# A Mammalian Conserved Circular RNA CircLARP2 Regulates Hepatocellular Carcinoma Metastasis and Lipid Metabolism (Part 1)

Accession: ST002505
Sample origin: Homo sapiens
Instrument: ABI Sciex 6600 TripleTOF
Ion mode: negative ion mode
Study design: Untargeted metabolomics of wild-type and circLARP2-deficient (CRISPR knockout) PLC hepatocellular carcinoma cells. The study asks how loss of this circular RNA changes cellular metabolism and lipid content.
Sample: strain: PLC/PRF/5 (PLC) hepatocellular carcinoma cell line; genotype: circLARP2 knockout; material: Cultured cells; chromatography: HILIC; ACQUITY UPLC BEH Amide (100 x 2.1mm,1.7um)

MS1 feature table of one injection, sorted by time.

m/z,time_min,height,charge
758.6094,14.61,1.8e5,1
872.5684,14.61,1.4e5,-
878.6296,14.61,1.3e5,1
920.6004,14.63,1.4e5,1
769.5104,14.63,1.3e5,1
794.6005,14.65,7.6e5,1
860.6784,14.65,6.3e5,1
852.6132,14.65,3.3e5,1
1006.6832,14.65,2.2e5,1
1316.2465,14.65,2.2e5,1
902.7343,14.65,1.5e5,-
824.7019,14.66,7.9e5,1
938.6951,14.66,6.6e5,1
762.5301,14.66,5.3e5,1
724.6500,14.66,3.9e5,1
779.5393,14.66,2.5e5,1
1306.2165,14.66,2.1e5,1
719.6344,14.66,1.6e5,1
816.6010,14.66,1.2e5,-
714.5444,14.66,9.8e4,1
1114.7644,14.68,1.1e6,1
664.6279,14.68,6.5e5,1
662.6122,14.68,3.7e5,1
844.6840,14.68,2.3e5,1
1104.7358,14.68,1.3e5,1
1176.7353,14.68,9.8e4,-
1063.7677,14.68,9.6e4,1
710.6333,14.70,6.9e5,1
1182.7515,14.70,4.5e5,1
1036.7475,14.70,3.6e5,1
700.6027,14.70,2.2e5,1
1250.7395,14.70,1.7e5,1
1068.7584,14.70,1.2e5,1
1198.7191,14.70,1.0e5,1
1010.7096,14.72,6.7e5,1
882.7003,14.72,1.2e5,1
932.6931,14.72,1.1e5,-
1078.6969,14.74,2.7e5,1
1026.6646,14.74,1.2e5,1
658.5943,14.74,1.0e5,-
830.6668,14.74,9.4e4,-
760.6253,14.74,9.2e4,1
860.6978,14.75,3.5e5,1
958.6760,14.75,2.7e5,1
1146.6852,14.75,1.4e5,1
1004.7752,14.75,1.1e5,1
786.6374,14.77,3.0e5,1
954.7589,14.77,1.4e5,-
933.6965,14.77,1.4e5,1
659.5417,14.79,3.6e5,1
294.9544,14.79,2.0e5,-
814.4941,14.79,1.6e5,1
695.5874,14.79,1.6e5,-
508.8778,14.79,1.4e5,-
283.2653,14.79,1.2e5,-
669.5705,14.81,1.1e6,1
1052.6808,14.81,5.5e5,1
226.9668,14.81,2.7e5,1
906.6765,14.81,2.4e5,1
858.6851,14.81,1.4e5,-
1046.6657,14.81,1.3e5,1
1182.6404,14.81,9.8e4,1
1030.7907,14.81,9.4e4,1
827.7044,14.82,6.9e5,1
1120.6686,14.82,2.8e5,1
877.6975,14.82,2.8e5,1
1085.6736,14.82,1.6e5,1
1114.6532,14.82,1.4e5,1
974.6646,14.82,1.3e5,1
1188.6563,14.82,1.2e5,1
957.7699,14.82,1.0e5,1
1023.7020,14.84,6.4e5,1
1091.6897,14.84,3.3e5,1
980.7736,14.84,2.6e5,1
721.6020,14.84,2.1e5,1
1017.6849,14.84,1.7e5,1
945.6847,14.84,1.5e5,1
966.7213,14.84,1.2e5,1
904.7130,14.84,1.1e5,1
1153.6610,14.84,1.1e5,1
711.5734,14.84,1.0e5,1
852.6526,14.86,1.5e5,1
1013.6716,14.86,1.1e5,-
983.7843,14.88,4.4e5,1
1159.6780,14.88,1.4e5,1
225.8978,14.90,1.4e5,-
1012.7729,14.91,3.2e5,1
288.9540,14.91,9.6e4,-
371.9025,14.93,1.3e5,-
1051.7719,14.93,1.1e5,-
1009.7999,14.95,2.0e5,1
854.6686,14.97,4.5e5,1
668.6151,14.97,3.4e5,1
922.6563,14.97,1.2e5,1
439.8901,14.97,1.2e5,-
394.8927,14.97,1.2e5,-
862.6952,14.97,1.0e5,1
664.6282,14.99,1.6e5,-
436.8790,14.99,1.3e5,-
333.9395,14.99,1.2e5,-
308.9173,14.99,1.1e5,-
628.6067,14.99,1.1e5,1
510.8838,14.99,1.1e5,-
310.9322,15.00,1.1e6,-
306.9203,15.00,3.7e5,-
672.6105,15.00,3.6e5,1
374.9081,15.00,2.1e5,-
1038.7905,15.00,1.9e5,-
636.6329,15.00,1.7e5,1
1048.7954,15.00,1.7e5,1
699.6289,15.00,1.2e5,1
504.8673,15.00,1.1e5,-
1006.7885,15.00,1.1e5,-
254.9178,15.00,9.6e4,-
446.9076,15.02,4.3e5,1
642.5989,15.02,2.0e5,1
910.7395,15.02,1.2e5,1
468.8986,15.02,1.1e5,-
674.6483,15.04,1.0e6,1
737.6450,15.04,7.3e5,-
788.6423,15.04,4.4e5,1
802.5625,15.04,2.7e5,1
964.6271,15.04,2.5e5,1
834.6316,15.04,2.3e5,1
588.9003,15.04,1.5e5,-
985.7515,15.04,1.0e5,-
1367.9082,15.04,9.3e4,1
896.6389,15.06,6.7e5,1
1011.7656,15.06,4.2e5,-
352.9214,15.06,1.4e5,-
1032.6137,15.06,1.4e5,1
886.6124,15.06,1.1e5,-
874.6941,15.08,7.4e5,1
1037.7839,15.08,2.8e5,-
372.9030,15.08,1.8e5,-
1361.2671,15.08,1.4e5,1
576.8658,15.08,1.2e5,-
1370.2927,15.08,1.1e5,-
203.0603,15.09,4.9e5,-
777.5482,15.09,4.5e5,1
1020.6988,15.09,4.2e5,1
728.5580,15.09,2.5e5,-
221.1549,15.09,1.6e5,-
217.1126,15.09,1.2e5,-
1014.6792,15.09,9.5e4,-
793.5545,15.11,6.7e5,-
694.2901,15.11,6.7e5,1
1480.2469,15.11,2.1e5,1
831.6131,15.11,2.0e5,-
764.6016,15.11,1.8e5,1
736.6470,15.11,1.2e5,-
689.6159,15.11,1.1e5,-
789.5544,15.11,1.0e5,-
738.6646,15.13,1.1e6,1
1412.2641,15.13,4.3e5,1
824.5954,15.13,3.1e5,1
724.6478,15.13,2.1e5,1
778.5974,15.13,2.1e5,-
288.9376,15.13,1.9e5,-
1534.3616,15.13,1.7e5,1
1351.1835,15.13,1.5e5,-
716.6224,15.13,1.3e5,-
942.8163,15.13,1.3e5,-
732.5962,15.13,1.2e5,-
685.6482,15.13,1.1e5,-
1334.2479,15.14,1.1e6,1
776.5455,15.14,9.1e5,-
694.9704,15.14,7.6e5,1
733.6484,15.14,4.8e5,1
392.3913,15.14,4.7e5,1
1352.1881,15.14,2.0e5,-
861.5447,15.14,1.7e5,-
301.9321,15.14,1.4e5,-
600.6124,15.14,1.3e5,-
648.9330,15.14,1.2e5,-
806.6210,15.14,1.0e5,-
830.6112,15.16,5.1e5,-
794.5578,15.16,3.8e5,1
694.3223,15.16,3.6e5,-
1417.9201,15.16,1.3e5,-
688.6131,15.18,4.7e5,-
520.9122,15.18,3.6e5,-
900.7104,15.18,2.9e5,1
926.7260,15.18,2.1e5,1
730.5584,15.18,2.1e5,-
889.7430,15.18,2.0e5,1
336.9430,15.18,1.2e5,-
729.5646,15.18,1.2e5,-
752.5977,15.18,1.1e5,-
956.7337,15.18,1.0e5,-
604.8736,15.18,9.4e4,-
404.9308,15.18,9.2e4,-
384.9369,15.19,7.1e5,-
304.9152,15.19,6.5e5,-
452.9247,15.19,5.0e5,-
988.7775,15.19,4.6e5,1
1014.7935,15.19,4.5e5,1
817.6526,15.19,3.5e5,1
514.8950,15.19,3.3e5,-
362.9422,15.19,2.2e5,-
582.8825,15.19,2.1e5,-
440.8904,15.19,1.9e5,-
218.9827,15.19,1.7e5,-
783.5269,15.19,1.5e5,1
1040.8090,15.19,1.5e5,1
400.9106,15.19,1.5e5,-
904.7038,15.19,1.4e5,1
259.9347,15.19,1.1e5,-
268.9551,15.19,1.0e5,-
414.8910,15.19,1.0e5,-
536.8863,15.19,9.9e4,-
265.9516,15.19,9.2e4,-
378.9199,15.21,9.1e5,-
682.6378,15.21,1.9e5,1
488.8965,15.21,1.9e5,-
588.9001,15.21,1.7e5,-
264.9354,15.21,1.7e5,-
650.8705,15.21,1.4e5,-
278.9159,15.21,1.2e5,-
240.9294,15.21,1.1e5,-
401.9271,15.21,1.1e5,-
288.9540,15.21,1.0e5,-
572.8554,15.21,9.2e4,-
420.9086,15.23,2.2e5,-
232.9153,15.23,1.5e5,-
938.7629,15.25,3.8e5,1
930.7209,15.25,3.1e5,1
238.9323,15.25,2.6e5,-
442.8959,15.25,1.8e5,-
674.6483,15.25,1.1e5,1
504.8672,15.25,1.1e5,-
1443.9385,15.25,1.1e5,1
303.9146,15.25,9.9e4,-
680.6231,15.25,9.2e4,-
710.6266,15.26,4.1e5,-
374.9080,15.26,2.3e5,-
368.8910,15.26,2.1e5,-
436.8790,15.26,1.3e5,-
964.7789,15.28,3.3e5,1
300.9033,15.28,2.1e5,-
997.8007,15.30,1.6e5,1
333.9395,15.30,1.3e5,-
510.8837,15.30,1.3e5,-
410.8796,15.30,9.4e4,-
306.9203,15.34,3.6e5,-
439.8901,15.34,1.2e5,-
1317.8930,15.37,3.6e5,1
722.6705,15.37,3.5e5,1
308.9172,15.37,1.2e5,-
928.7411,15.37,1.1e5,1
876.7110,15.39,2.8e5,1
1394.9231,15.39,2.3e5,-
332.9233,15.39,1.9e5,-
1339.8755,15.39,1.3e5,1
710.6610,15.41,6.0e5,1
776.6421,15.41,2.9e5,-
886.7405,15.41,2.4e5,-
1433.8763,15.41,2.3e5,1
822.6330,15.41,1.7e5,1
1365.8900,15.43,7.2e5,1
902.7254,15.43,2.8e5,1
1501.8677,15.43,1.2e5,1
713.6446,15.44,7.9e5,1
650.6484,15.44,7.6e5,1
812.6599,15.44,1.7e5,1
371.9025,15.44,1.4e5,-
764.6419,15.46,5.2e5,1
666.6433,15.46,4.3e5,1
810.6323,15.46,3.0e5,1
778.5612,15.46,2.4e5,1
1368.9017,15.46,1.1e5,-
740.6815,15.48,1.5e5,1
734.6704,15.48,1.2e5,1
1420.9408,15.50,3.7e5,-
664.6279,15.50,2.5e5,1
1441.9221,15.50,1.4e5,1
842.6677,15.50,9.7e4,1
1391.9052,15.52,1.1e6,1
1459.8929,15.52,3.6e5,1
1527.8824,15.52,1.6e5,1
898.7392,15.52,1.3e5,1
1453.8749,15.52,1.0e5,1
982.7894,15.54,1.2e5,1
776.6418,15.55,3.7e5,1
822.6323,15.55,2.8e5,1
790.5611,15.55,2.1e5,1
692.6597,15.55,1.2e5,1
1449.8627,15.55,9.5e4,1
725.6446,15.57,7.4e5,1
662.6484,15.57,7.2e5,1
970.7543,15.57,1.8e5,1
1008.8045,15.59,1.1e5,1
738.6651,15.59,1.0e5,1
872.5675,15.59,1.0e5,-
918.7206,15.61,4.2e5,1
1485.9083,15.61,2.8e5,1
1553.8988,15.61,1.2e5,1
1417.9207,15.62,8.2e5,1
686.6265,15.62,3.0e5,1
985.7996,15.64,1.2e6,1
1053.7873,15.64,2.9e5,1
1121.7741,15.64,1.4e5,1
698.6604,15.64,1.1e5,-
723.6178,15.64,1.1e5,1
1012.7269,15.66,4.0e5,1
1080.7119,15.66,1.8e5,1
230.9564,15.66,1.0e5,-
1215.7788,15.66,1.0e5,1
1079.8030,15.68,4.6e5,1
749.6333,15.68,2.5e5,1
1147.7905,15.68,2.1e5,1
1331.9080,15.68,1.8e5,1
739.6045,15.70,1.6e5,1
225.8978,15.70,1.5e5,-
1357.9234,15.72,9.0e5,1
1443.9370,15.73,4.5e5,1
1379.9051,15.73,2.8e5,1
1037.8314,15.73,1.4e5,1
1511.9262,15.73,1.4e5,1
1445.9525,15.75,6.4e5,1
1467.9383,15.75,1.6e5,1
1039.7973,15.77,3.4e5,1
1405.9213,15.79,3.6e5,1
666.6434,15.79,1.4e5,1
1383.9392,15.81,1.1e6,1
706.6750,15.81,1.7e5,1
1493.9530,15.81,1.4e5,1
1471.9687,15.84,4.9e5,1
856.6838,15.84,3.6e5,1
909.7011,15.84,2.9e5,1
710.6696,15.84,2.2e5,1
899.6722,15.84,1.4e5,1
924.6718,15.84,9.8e4,1
1042.8226,15.84,9.7e4,1
863.6956,15.86,9.2e5,1
670.6304,15.86,5.4e5,1
697.6492,15.86,2.3e5,1
1016.8095,15.86,1.7e5,1
931.6830,15.86,1.7e5,1
748.6858,15.86,1.1e5,1
299.9200,15.86,1.1e5,-
1409.9593,15.88,6.9e5,1
1431.9392,15.88,1.9e5,1
912.7546,15.88,1.1e5,1
1319.9072,15.90,2.4e5,1
1367.9045,15.91,7.6e5,1
966.7925,15.91,2.8e5,1
1497.9825,15.91,1.7e5,1
739.6599,15.93,8.6e5,1
676.6636,15.93,6.3e5,1
790.6572,15.93,2.4e5,1
1451.8773,15.93,2.3e5,1
836.6476,15.93,2.3e5,1
1435.8872,15.93,2.1e5,-
1523.8762,15.93,2.1e5,1
1597.8865,15.93,1.1e5,1
1519.8633,15.93,9.9e4,1
1461.9052,15.95,1.1e6,1
1529.8947,15.95,3.5e5,1
1455.8905,15.95,3.0e5,1
236.1058,15.95,1.9e5,-
992.8094,15.95,1.7e5,1
1591.8665,15.95,1.0e5,1
999.8143,15.97,3.1e5,1
1435.9812,15.97,2.1e5,1
1471.8594,15.97,1.2e5,1
831.5986,15.97,1.1e5,-
221.1551,15.97,1.1e5,-
229.9375,15.98,1.1e5,-
1469.9532,16.00,3.2e5,1
1025.8304,16.00,2.1e5,1
1459.9722,16.00,1.3e5,1
311.0207,16.00,1.2e5,-
343.9962,16.00,1.1e5,-
1545.8738,16.00,1.0e5,1
928.7400,16.00,1.0e5,1
390.8713,16.00,9.6e4,-
1549.8937,16.02,2.2e5,1
987.8136,16.02,1.0e5,1
1487.9219,16.04,1.1e6,1
1481.9034,16.04,3.7e5,1
1555.9106,16.04,3.4e5,1
1477.8912,16.04,2.3e5,1
1496.8694,16.04,1.1e5,1
1564.8542,16.04,9.2e4,1
1436.8943,16.06,1.5e5,-
1623.8978,16.06,1.2e5,1
1503.9023,16.07,2.3e5,1
1571.8877,16.07,9.7e4,-
1649.9137,16.09,1.0e5,-
1513.9391,16.11,7.3e5,1
265.1488,16.11,2.9e5,-
1507.9206,16.11,2.5e5,1
1575.9099,16.11,1.6e5,1
1581.9265,16.13,2.5e5,1
1572.8942,16.13,1.1e5,1
233.1552,16.13,1.0e5,-
1333.9192,16.15,1.1e5,1
1650.9178,16.15,9.4e4,1
1359.9374,16.16,1.1e6,1
